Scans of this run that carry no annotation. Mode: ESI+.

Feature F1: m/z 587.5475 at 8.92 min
No.|M/Z|height
1|104.957|4
2|162.022|2
3|186.969|4
4|318.908|3
5|514.455|3
6|519.259|19
7|520.259|5
8|565.910|3
9|584.530|2
10|585.532|13
11|587.547|100

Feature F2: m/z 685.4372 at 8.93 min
No.|M/Z|height
1|519.256|1
2|685.437|100

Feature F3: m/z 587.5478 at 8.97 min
No.|M/Z|height
1|104.955|2
2|123.082|3
3|160.990|3
4|176.039|3
5|186.971|6
6|318.903|3
7|514.453|3
8|519.259|22
9|520.260|9
10|585.477|3
11|585.526|12
12|587.547|100

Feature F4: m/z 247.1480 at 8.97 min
No.|M/Z|height
1|104.955|6
2|107.025|11
3|124.054|100
4|148.059|13
5|165.086|6

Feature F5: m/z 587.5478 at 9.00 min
No.|M/Z|height
1|104.956|10
2|172.953|2
3|176.041|6
4|186.973|3
5|196.970|4
6|254.963|3
7|519.257|32
8|520.260|10
9|565.911|2
10|585.534|19
11|587.547|100

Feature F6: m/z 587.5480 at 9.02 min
No.|M/Z|height
1|104.956|4
2|132.956|3
3|172.954|5
4|176.986|3
5|186.971|7
6|331.913|2
7|515.454|3
8|519.258|34
9|520.260|8
10|521.268|3
11|584.524|2
12|585.528|11
13|587.547|100

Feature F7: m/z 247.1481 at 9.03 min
No.|M/Z|height
1|107.024|12
2|124.054|100
3|125.057|10
4|148.058|21
5|149.062|5
6|165.085|11
7|176.987|5

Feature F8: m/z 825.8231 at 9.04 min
No.|M/Z|height
1|186.970|6
2|380.230|4
3|416.263|4
4|435.276|5
5|473.979|6
6|493.322|6
7|496.833|4
8|512.668|4
9|554.368|4
10|612.925|4
11|686.440|7
12|699.473|5
13|792.953|4
14|825.823|100

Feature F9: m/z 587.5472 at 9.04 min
No.|M/Z|height
1|104.955|10
2|175.007|4
3|176.040|5
4|186.971|11
5|318.907|3
6|355.915|3
7|514.459|3
8|515.465|3
9|519.257|29
10|520.260|17
11|521.266|4
12|585.441|4
13|585.531|18
14|587.548|100

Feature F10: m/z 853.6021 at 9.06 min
No.|M/Z|height
1|438.279|21
2|493.324|20
3|685.440|23
4|686.442|62
5|687.447|23
6|840.090|17
7|840.334|37
8|840.592|41
9|840.835|40
10|851.088|47
11|851.345|96
12|851.590|100
13|851.841|75
14|852.098|44

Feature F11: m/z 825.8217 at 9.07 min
No.|M/Z|height
1|254.963|3
2|389.240|2
3|447.286|3
4|454.962|3
5|473.974|4
6|474.309|3
7|551.364|3
8|641.928|4
9|686.447|3
10|822.232|4
11|822.962|4
12|823.171|3
13|823.357|4
14|825.823|100

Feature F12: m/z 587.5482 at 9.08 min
No.|M/Z|height
1|104.957|6
2|172.952|3
3|176.040|3
4|184.866|6
5|186.971|8
6|209.921|3
7|214.950|3
8|268.983|2
9|519.255|30
10|520.272|5
11|521.260|3
12|585.456|3
13|585.531|19
14|587.548|100

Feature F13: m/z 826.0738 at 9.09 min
No.|M/Z|height
1|186.973|4
2|435.946|3
3|467.302|5
4|473.974|3
5|525.847|3
6|551.708|4
7|612.412|3
8|670.448|3
9|685.430|3
10|686.439|8
11|822.561|3
12|823.153|6
13|824.557|4
14|826.073|100

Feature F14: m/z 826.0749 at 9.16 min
No.|M/Z|height
1|104.956|7
2|184.866|8
3|186.975|6
4|254.965|10
5|409.249|11
6|493.318|6
7|512.672|11
8|670.454|6
9|685.443|9
10|769.116|6
11|792.748|8
12|822.569|6
13|822.971|7
14|826.076|100

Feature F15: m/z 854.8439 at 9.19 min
No.|M/Z|height
1|104.957|6
2|184.866|6
3|228.963|6
4|493.318|9
5|496.331|7
6|840.076|9
7|840.333|16
8|840.593|28
9|840.832|14
10|851.087|9
11|851.336|24
12|851.595|22
13|851.848|21
14|854.846|100

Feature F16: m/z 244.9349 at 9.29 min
No.|M/Z|height
1|65.990|2
2|80.908|14
3|82.904|8
4|83.020|5
5|104.957|4
6|107.025|8
7|124.054|100
8|125.058|11
9|148.057|25
10|165.087|6
11|184.862|4

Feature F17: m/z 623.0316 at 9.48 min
No.|M/Z|height
1|228.964|27
2|289.927|6
3|331.941|13
4|351.948|8
5|393.962|24
6|413.970|14
7|415.965|12
8|455.982|19
9|475.990|19
10|477.984|35
11|540.003|100
12|541.005|7
13|558.017|26
14|623.031|75

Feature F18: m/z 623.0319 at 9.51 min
No.|M/Z|height
1|287.931|6
2|289.926|8
3|331.941|11
4|351.949|9
5|393.962|20
6|413.969|16
7|415.964|15
8|455.981|19
9|475.989|22
10|477.984|34
11|540.004|100
12|541.007|11
13|558.015|29
14|623.032|77

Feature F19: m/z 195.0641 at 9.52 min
No.|M/Z|height
1|70.915|17
2|72.895|35
3|90.910|9
4|111.950|13
5|114.913|15
6|130.930|9
7|132.927|97
8|138.035|34
9|142.924|25
10|150.940|100
11|155.946|14
12|168.952|11
13|173.958|10
14|195.064|9

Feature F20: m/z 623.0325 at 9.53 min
No.|M/Z|height
1|290.912|6
2|331.943|12
3|351.949|9
4|393.962|23
5|413.969|14
6|415.964|13
7|455.982|19
8|457.979|6
9|475.988|22
10|477.984|36
11|540.004|100
12|541.008|8
13|558.015|31
14|623.032|76

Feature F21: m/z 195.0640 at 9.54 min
No.|M/Z|height
1|70.915|18
2|72.895|33
3|90.909|12
4|111.950|11
5|114.914|15
6|130.931|9
7|132.927|100
8|138.035|25
9|142.923|24
10|150.940|84
11|155.946|13
12|168.952|12
13|173.958|10
14|195.063|6

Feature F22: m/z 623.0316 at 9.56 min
No.|M/Z|height
1|289.929|7
2|331.941|13
3|351.949|7
4|393.961|26
5|413.969|16
6|415.965|14
7|455.981|19
8|457.978|7
9|475.988|23
10|477.984|37
11|540.004|100
12|541.005|10
13|558.015|32
14|623.032|81

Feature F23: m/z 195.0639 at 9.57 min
No.|M/Z|height
1|70.915|16
2|72.895|31
3|90.909|13
4|111.949|10
5|114.914|11
6|132.927|100
7|138.036|25
8|142.923|24
9|148.943|8
10|150.940|93
11|155.946|14
12|168.952|14
13|173.958|12
14|195.064|7

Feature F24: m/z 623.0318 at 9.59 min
No.|M/Z|height
1|289.929|6
2|331.941|13
3|351.949|9
4|393.963|22
5|413.969|15
6|415.966|14
7|455.982|19
8|457.977|8
9|475.989|20
10|477.984|36
11|540.003|100
12|541.005|9
13|558.015|32
14|623.032|76

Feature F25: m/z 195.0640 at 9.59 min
No.|M/Z|height
1|70.915|17
2|72.895|34
3|90.909|10
4|111.949|10
5|114.913|13
6|130.931|8
7|132.927|100
8|138.036|28
9|142.924|27
10|150.940|89
11|155.946|12
12|168.952|11
13|173.958|10
14|195.063|8

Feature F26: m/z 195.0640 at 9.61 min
No.|M/Z|height
1|70.915|18
2|72.895|34
3|90.909|10
4|111.950|10
5|114.914|14
6|130.931|8
7|132.927|100
8|138.036|32
9|142.924|24
10|150.940|92
11|155.946|13
12|168.953|11
13|173.958|10
14|195.064|9

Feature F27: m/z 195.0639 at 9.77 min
No.|M/Z|height
1|70.915|16
2|72.895|31
3|90.909|12
4|110.036|29
5|111.949|8
6|114.913|9
7|123.009|20
8|132.927|86
9|138.035|100
10|142.924|22
11|150.940|77
12|155.946|10
13|168.953|10
14|195.064|28

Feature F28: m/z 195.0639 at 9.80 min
No.|M/Z|height
1|70.915|13
2|72.895|21
3|83.020|7
4|90.909|8
5|110.036|22
6|114.913|9
7|123.010|14
8|132.927|62
9|138.035|100
10|142.924|15
11|150.940|54
12|155.946|8
13|173.958|7
14|195.064|23

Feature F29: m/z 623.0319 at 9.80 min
No.|M/Z|height
1|289.928|7
2|331.942|13
3|351.950|10
4|393.962|23
5|413.969|16
6|415.965|13
7|455.981|20
8|457.978|7
9|475.988|25
10|477.984|40
11|540.003|100
12|541.005|9
13|558.014|34
14|623.031|80

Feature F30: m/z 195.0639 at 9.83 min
No.|M/Z|height
1|70.915|14
2|72.895|23
3|83.020|8
4|109.004|7
5|110.036|25
6|114.913|7
7|123.010|17
8|132.927|58
9|138.035|100
10|142.924|15
11|150.939|59
12|155.946|7
13|168.952|7
14|195.064|27

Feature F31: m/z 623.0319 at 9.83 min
No.|M/Z|height
1|289.928|8
2|331.942|12
3|351.949|10
4|393.962|22
5|413.969|16
6|415.964|14
7|455.981|21
8|457.979|6
9|475.988|22
10|477.985|38
11|540.003|100
12|541.006|9
13|558.015|32
14|623.031|81

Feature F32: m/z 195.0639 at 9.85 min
No.|M/Z|height
1|70.915|13
2|72.895|21
3|83.020|9
4|90.909|7
5|110.036|27
6|114.913|7
7|123.010|18
8|132.927|60
9|138.035|100
10|142.924|12
11|150.940|54
12|155.947|6
13|168.952|8
14|195.063|28

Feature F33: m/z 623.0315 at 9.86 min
No.|M/Z|height
1|289.928|8
2|331.942|12
3|351.949|9
4|393.962|23
5|413.969|14
6|415.966|13
7|455.980|19
8|457.977|7
9|475.988|22
10|477.984|39
11|540.003|100
12|541.005|10
13|558.014|34
14|623.031|81

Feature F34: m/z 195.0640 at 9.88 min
No.|M/Z|height
1|70.915|12
2|72.894|22
3|83.020|8
4|90.909|6
5|110.036|28
6|114.914|5
7|123.010|17
8|132.927|50
9|138.035|100
10|139.039|5
11|142.923|11
12|150.940|42
13|155.945|6
14|195.064|27

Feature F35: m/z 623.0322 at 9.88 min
No.|M/Z|height
1|289.928|7
2|331.941|13
3|351.948|9
4|393.962|22
5|413.969|15
6|415.966|14
7|455.982|21
8|457.978|6
9|475.988|23
10|477.984|40
11|540.003|100
12|541.005|9
13|558.014|33
14|623.031|81

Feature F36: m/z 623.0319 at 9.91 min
No.|M/Z|height
1|289.928|8
2|331.942|13
3|351.949|10
4|393.963|24
5|413.970|14
6|415.965|13
7|455.982|18
8|457.978|7
9|475.988|23
10|477.984|42
11|540.004|100
12|541.007|9
13|558.015|31
14|623.032|80

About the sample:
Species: Paenibacillus
Instrument: impact HD
Material: bacterial culture extract
Treatment: coffee extract
Medium: Nutrient Broth
Time: 96 h
Data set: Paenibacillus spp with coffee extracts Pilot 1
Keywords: Paenibacillus, Coffee
